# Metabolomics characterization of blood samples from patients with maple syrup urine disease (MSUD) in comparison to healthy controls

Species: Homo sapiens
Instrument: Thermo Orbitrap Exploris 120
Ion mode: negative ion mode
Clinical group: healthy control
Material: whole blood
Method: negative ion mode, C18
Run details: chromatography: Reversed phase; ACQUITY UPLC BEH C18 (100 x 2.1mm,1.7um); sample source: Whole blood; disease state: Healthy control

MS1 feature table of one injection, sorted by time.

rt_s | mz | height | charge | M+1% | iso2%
122 | 231.896 | 4.4e4 | - | - | -
122 | 325.120 | 6.1e4 | - | - | -
122 | 476.227 | 6.0e4 | - | - | -
122 | 316.908 | 5.7e4 | - | - | -
122 | 237.950 | 5.4e4 | - | - | -
122 | 269.104 | 5.0e4 | - | - | -
123 | 359.242 | 5.6e5 | 1 | 16 | -
123 | 241.181 | 3.5e5 | 1 | 20 | -
123 | 132.943 | 3.1e5 | - | - | -
123 | 116.921 | 2.5e5 | - | - | -
123 | 358.245 | 2.5e5 | - | - | -
123 | 314.238 | 2.4e5 | 1 | 29 | -
123 | 353.231 | 1.6e5 | - | - | -
123 | 255.197 | 1.6e5 | - | - | -
123 | 283.137 | 1.4e5 | - | - | -
123 | 414.979 | 1.1e5 | - | - | -
123 | 415.160 | 6.8e4 | - | - | -
123 | 413.164 | 6.6e4 | - | - | -
123 | 499.215 | 5.7e4 | - | - | -
123 | 211.929 | 4.4e4 | - | - | -
123 | 460.206 | 4.2e5 | 1 | 19 | -
123 | 102.932 | 3.5e5 | - | - | -
123 | 413.197 | 2.8e5 | 1 | 30 | -
123 | 513.122 | 2.8e5 | - | - | -
123 | 132.948 | 1.0e5 | - | - | -
123 | 557.129 | 8.8e4 | - | - | -
123 | 67.807 | 5.5e4 | - | - | -
123 | 398.257 | 4.8e4 | - | - | -
123 | 520.200 | 4.8e4 | - | - | -
123 | 490.217 | 4.7e4 | - | - | -
123 | 618.341 | 4.5e4 | - | - | -
123 | 371.153 | 3.5e5 | - | - | -
123 | 514.259 | 5.3e4 | - | - | -
123 | 230.939 | 4.8e4 | - | - | -
124 | 605.238 | 1.3e5 | - | - | -
124 | 225.150 | 1.3e5 | - | - | -
124 | 91.022 | 8.8e4 | - | - | -
124 | 297.047 | 7.1e4 | - | - | -
124 | 440.003 | 4.9e4 | - | - | -
124 | 748.569 | 4.8e4 | - | - | -
124 | 339.327 | 4.4e4 | - | - | -
124 | 313.079 | 5.0e5 | - | - | -
124 | 127.001 | 4.5e5 | - | - | -
124 | 293.140 | 2.6e5 | 1 | 24 | -
124 | 449.174 | 2.0e5 | 1 | 30 | 35
124 | 229.181 | 1.0e5 | - | - | -
124 | 314.078 | 1.0e5 | - | - | -
124 | 112.999 | 6.2e4 | - | - | -
124 | 311.982 | 5.9e4 | - | - | -
124 | 432.312 | 5.6e4 | - | - | -
124 | 725.532 | 4.8e4 | - | - | -
124 | 451.307 | 8.8e4 | - | - | -
124 | 325.239 | 6.4e4 | - | - | -
124 | 477.322 | 5.9e4 | - | - | -
124 | 387.254 | 5.8e4 | - | - | -
124 | 343.228 | 5.7e4 | - | - | -
124 | 301.239 | 4.7e4 | - | - | -
124 | 251.993 | 1.1e5 | - | - | -
124 | 144.866 | 1.1e5 | - | - | -
124 | 271.238 | 7.8e4 | - | - | -
124 | 159.919 | 6.7e4 | - | - | -
124 | 487.328 | 5.5e4 | - | - | -
125 | 203.946 | 4.7e5 | - | - | -
125 | 192.856 | 4.1e5 | - | - | -
125 | 463.166 | 1.6e5 | - | - | -
125 | 113.926 | 1.0e5 | - | - | -
125 | 349.238 | 7.9e4 | - | - | -
125 | 476.192 | 7.3e4 | - | - | -
125 | 449.150 | 7.3e4 | - | - | -
125 | 465.163 | 6.7e4 | - | - | -
125 | 655.117 | 6.1e4 | - | - | -
125 | 133.027 | 4.4e4 | - | - | -
125 | 401.302 | 2.2e5 | 1 | 29 | -
125 | 267.197 | 1.1e5 | - | - | -
125 | 608.207 | 1.0e5 | - | - | -
125 | 451.086 | 6.5e4 | - | - | -
125 | 387.287 | 6.5e4 | - | - | -
125 | 473.115 | 5.0e4 | - | - | -
125 | 491.338 | 4.8e4 | - | - | -
125 | 365.073 | 2.2e5 | - | - | -
125 | 645.157 | 1.7e5 | 1 | 34 | -
125 | 455.153 | 9.6e4 | - | - | -
125 | 487.158 | 9.1e4 | - | - | -
125 | 409.296 | 8.5e4 | - | - | -
125 | 266.147 | 6.4e4 | - | - | -
125 | 583.186 | 4.4e4 | - | - | -
125 | 350.125 | 1.7e5 | - | - | -
125 | 382.131 | 1.7e5 | 1 | 26 | -
125 | 295.159 | 1.5e5 | - | - | -
125 | 431.317 | 1.3e5 | - | - | -
125 | 576.201 | 1.0e5 | - | - | -
125 | 327.164 | 1.0e5 | - | - | -
125 | 327.254 | 9.0e4 | - | - | -
125 | 146.863 | 8.4e4 | - | - | -
125 | 291.197 | 5.3e4 | - | - | -
125 | 831.595 | 4.3e4 | - | - | -
126 | 190.859 | 5.6e5 | - | - | -
126 | 293.212 | 3.0e5 | - | - | -
126 | 397.078 | 3.0e5 | 1 | 18 | -
126 | 429.301 | 2.0e5 | 1 | 25 | -
